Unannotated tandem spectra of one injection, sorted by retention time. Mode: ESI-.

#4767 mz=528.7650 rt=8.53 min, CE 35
peaks = {
    74.0243: 1000,
    448.3060: 569,
    96.9596: 517,
    449.3096: 125
}

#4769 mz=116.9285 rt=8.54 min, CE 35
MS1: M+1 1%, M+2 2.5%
peaks = {
    99.9252: 1000,
    116.9279: 592
}

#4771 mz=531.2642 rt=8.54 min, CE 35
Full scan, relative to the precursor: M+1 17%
peaks = {
    74.0243: 1000,
    449.3094: 516,
    531.2656: 403,
    98.9553: 328,
    451.3153: 229,
    96.9595: 167,
    75.0276: 122,
    76.0285: 85,
    98.9637: 74
}

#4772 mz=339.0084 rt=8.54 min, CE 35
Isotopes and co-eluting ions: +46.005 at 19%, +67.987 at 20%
peaks = {
    94.9944: 1000,
    116.9952: 727,
    112.9849: 524,
    68.9953: 522,
    92.9952: 473,
    166.9920: 385,
    194.9866: 328,
    132.9900: 326,
    214.9930: 317,
    144.9903: 271,
    128.9958: 261,
    152.9960: 259,
    182.9868: 232,
    96.9595: 208,
    186.9982: 193,
    202.9924: 173,
    154.9921: 173,
    232.9827: 159,
    104.9953: 158,
    164.9961: 152,
    120.9901: 148,
    183.0116: 147,
    204.9887: 146,
    140.9962: 144,
    170.9872: 142,
    210.9819: 129,
    102.9482: 128,
    130.9922: 116,
    146.9870: 111,
    230.9868: 111,
    127.0003: 106,
    137.0012: 99,
    70.9935: 98,
    250.9939: 94,
    162.9994: 92,
    176.9965: 91
}

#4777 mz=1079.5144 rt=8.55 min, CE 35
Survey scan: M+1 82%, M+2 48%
peaks = {
    550.2439: 1000,
    96.9596: 139,
    1079.5135: 42
}

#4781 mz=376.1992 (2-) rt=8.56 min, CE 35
peaks = {
    376.1986: 1000,
    75.0083: 276,
    85.0290: 168,
    113.0238: 118,
    296.0556: 71,
    71.0134: 54,
    577.3739: 50,
    87.0083: 43,
    95.0133: 34,
    367.1934: 29,
    116.0109: 27,
    72.9926: 23,
    99.0082: 22,
    178.2953: 22,
    209.0022: 17,
    578.3774: 17,
    233.0024: 17,
    229.0087: 17,
    559.3640: 16,
    129.0186: 15,
    292.9828: 14,
    253.0085: 14,
    157.0135: 14,
    112.0160: 13,
    117.0188: 12,
    297.0589: 11
}

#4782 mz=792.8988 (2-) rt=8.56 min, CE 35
peaks = {
    528.2620: 1000,
    448.3055: 382,
    529.2648: 203,
    449.3088: 74
}

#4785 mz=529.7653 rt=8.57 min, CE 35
peaks = {
    74.0243: 1000,
    449.3097: 543,
    96.9595: 408,
    448.3062: 104,
    75.0276: 80,
    450.3122: 77
}

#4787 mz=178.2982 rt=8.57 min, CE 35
peaks = {
    92.9952: 1000,
    68.9953: 897,
    108.9899: 494,
    44.9977: 453,
    130.9918: 354,
    111.0045: 223,
    158.9867: 165,
    128.9950: 155,
    93.9986: 153,
    73.0081: 152,
    122.1465: 131,
    84.9904: 126,
    65.0029: 117,
    77.0649: 111,
    88.8655: 111,
    43.9703: 101
}

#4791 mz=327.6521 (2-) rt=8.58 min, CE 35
peaks = {
    327.6512: 1000,
    75.0085: 272,
    480.2779: 238,
    462.2676: 179,
    85.0292: 149,
    113.0241: 77,
    79.9571: 64,
    71.0136: 61,
    178.2969: 53,
    242.9858: 51,
    318.6461: 42,
    463.2713: 40,
    481.2812: 39,
    266.9875: 36,
    307.0006: 35,
    87.0085: 28,
    218.9870: 28,
    203.0122: 26,
    124.0070: 26,
    580.2941: 26,
    106.9805: 25,
    95.0136: 24,
    72.9929: 24,
    223.0183: 21,
    286.9944: 21,
    238.9935: 20,
    306.9810: 16,
    99.0085: 16,
    129.0189: 16,
    183.0057: 16,
    83.0136: 15,
    80.9648: 14,
    112.0164: 14,
    246.9819: 14,
    178.0176: 12,
    287.0122: 12
}

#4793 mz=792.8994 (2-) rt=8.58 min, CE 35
peaks = {
    528.2618: 1000,
    529.2649: 709,
    448.3054: 436,
    530.2631: 398,
    449.3087: 248,
    531.2644: 83,
    450.3116: 78
}

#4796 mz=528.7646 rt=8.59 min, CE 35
peaks = {
    448.3059: 1000,
    74.0243: 789,
    96.9595: 378,
    449.3093: 212
}

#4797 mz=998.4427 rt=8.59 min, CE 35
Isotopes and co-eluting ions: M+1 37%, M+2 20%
peaks = {
    528.2626: 1000,
    448.3060: 651,
    96.9595: 56
}

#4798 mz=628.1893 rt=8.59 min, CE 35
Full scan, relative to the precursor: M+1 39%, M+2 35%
peaks = {
    180.8896: 1000,
    116.9279: 914,
    548.2306: 438,
    100.9331: 375,
    156.9227: 203,
    128.9279: 113,
    164.8947: 84,
    84.9382: 79,
    152.8944: 65,
    502.2249: 46,
    96.9596: 46,
    582.1819: 41
}

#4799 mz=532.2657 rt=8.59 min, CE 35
peaks = {
    74.0243: 1000,
    450.3120: 447,
    532.2661: 346,
    98.9554: 254,
    75.0276: 161,
    76.0285: 139,
    96.9594: 127,
    452.3176: 103,
    448.3055: 86,
    207.1036: 55,
    98.9640: 52,
    185.2103: 46
}

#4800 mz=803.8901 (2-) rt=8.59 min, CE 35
peaks = {
    528.2621: 1000,
    550.2441: 946,
    448.3058: 400,
    1079.5140: 236,
    529.2655: 200,
    551.2474: 171,
    1080.5167: 113,
    449.3093: 77,
    744.5532: 75,
    281.2473: 74
}

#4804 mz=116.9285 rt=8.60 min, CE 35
peaks = {
    99.9252: 1000,
    116.9279: 569
}

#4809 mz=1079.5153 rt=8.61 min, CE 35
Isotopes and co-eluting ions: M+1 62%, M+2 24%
peaks = {
    550.2439: 1000,
    96.9595: 163
}

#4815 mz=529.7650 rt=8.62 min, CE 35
peaks = {
    74.0243: 1000,
    449.3097: 477,
    96.9595: 406,
    448.3059: 93,
    75.0276: 72,
    450.3121: 68
}

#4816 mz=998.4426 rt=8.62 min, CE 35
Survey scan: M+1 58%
peaks = {
    528.2626: 1000,
    529.2660: 749,
    448.3061: 610,
    449.3095: 503,
    470.2575: 153,
    96.9596: 125,
    550.2444: 58
}

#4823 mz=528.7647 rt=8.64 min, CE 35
peaks = {
    448.3058: 1000,
    74.0242: 893,
    96.9595: 429,
    449.3091: 218,
    386.3053: 49
}

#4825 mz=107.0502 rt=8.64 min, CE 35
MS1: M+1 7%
peaks = {
    107.0496: 1000,
    92.0263: 9
}

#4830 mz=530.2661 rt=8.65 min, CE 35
peaks = {
    74.0243: 1000,
    530.2631: 365,
    450.3123: 327,
    448.3061: 304,
    96.9596: 207,
    98.9553: 203,
    75.0277: 71
}

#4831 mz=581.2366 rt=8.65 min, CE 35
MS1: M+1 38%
peaks = {
    301.1052: 1000,
    275.1255: 201,
    285.1236: 118,
    239.1182: 64,
    112.9852: 53,
    257.1157: 46
}

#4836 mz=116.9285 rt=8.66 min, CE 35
peaks = {
    99.9252: 1000,
    116.9279: 545
}

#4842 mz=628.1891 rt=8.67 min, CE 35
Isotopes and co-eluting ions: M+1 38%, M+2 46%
peaks = {
    116.9279: 1000,
    180.8896: 962,
    548.2305: 358,
    100.9331: 336,
    156.9227: 182,
    128.9279: 123,
    152.8944: 91,
    164.8947: 81,
    84.9383: 72,
    582.1816: 54,
    502.2253: 49,
    96.9596: 48,
    196.8845: 44,
    155.9387: 43
}

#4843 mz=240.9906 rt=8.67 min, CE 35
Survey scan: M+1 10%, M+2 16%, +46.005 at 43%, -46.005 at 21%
peaks = {
    154.9918: 1000,
    104.9953: 207,
    220.9833: 185,
    92.9952: 181,
    192.9886: 179,
    116.9952: 178,
    68.9953: 174,
    152.9951: 136,
    137.0014: 112,
    79.9569: 92,
    132.9900: 59,
    200.9959: 55,
    180.9905: 52,
    128.9953: 45,
    108.9901: 45,
    240.9906: 42,
    57.0342: 41,
    157.0081: 41
}

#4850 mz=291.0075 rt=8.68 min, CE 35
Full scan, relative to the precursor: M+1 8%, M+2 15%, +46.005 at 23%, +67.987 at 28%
peaks = {
    186.9980: 1000,
    116.9951: 896,
    166.9918: 775,
    92.9952: 291,
    207.0041: 217,
    100.9331: 150,
    108.9902: 142,
    68.9953: 132,
    154.9920: 119,
    202.9919: 91,
    128.9960: 67,
    142.9922: 63,
    182.9869: 61,
    62.9885: 56,
    164.9959: 49,
    121.0291: 48,
    144.9902: 45
}

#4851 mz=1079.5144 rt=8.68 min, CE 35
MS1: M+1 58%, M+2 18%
peaks = {
    550.2439: 1000,
    96.9594: 151
}

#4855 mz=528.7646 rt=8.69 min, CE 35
peaks = {
    74.0243: 1000,
    448.3064: 498,
    96.9596: 479,
    449.3098: 122
}

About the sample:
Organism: Homo sapiens
MS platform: Thermo Orbitrap Fusion Lumos Tribrid
Method: reversed-phase negative
Time: day 28 after CAR T infusion
Treatment: CD19 CAR T cell therapy
Clinical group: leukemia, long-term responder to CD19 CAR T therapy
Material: bone marrow serum
This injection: sample source: Bone marrow serum
Project: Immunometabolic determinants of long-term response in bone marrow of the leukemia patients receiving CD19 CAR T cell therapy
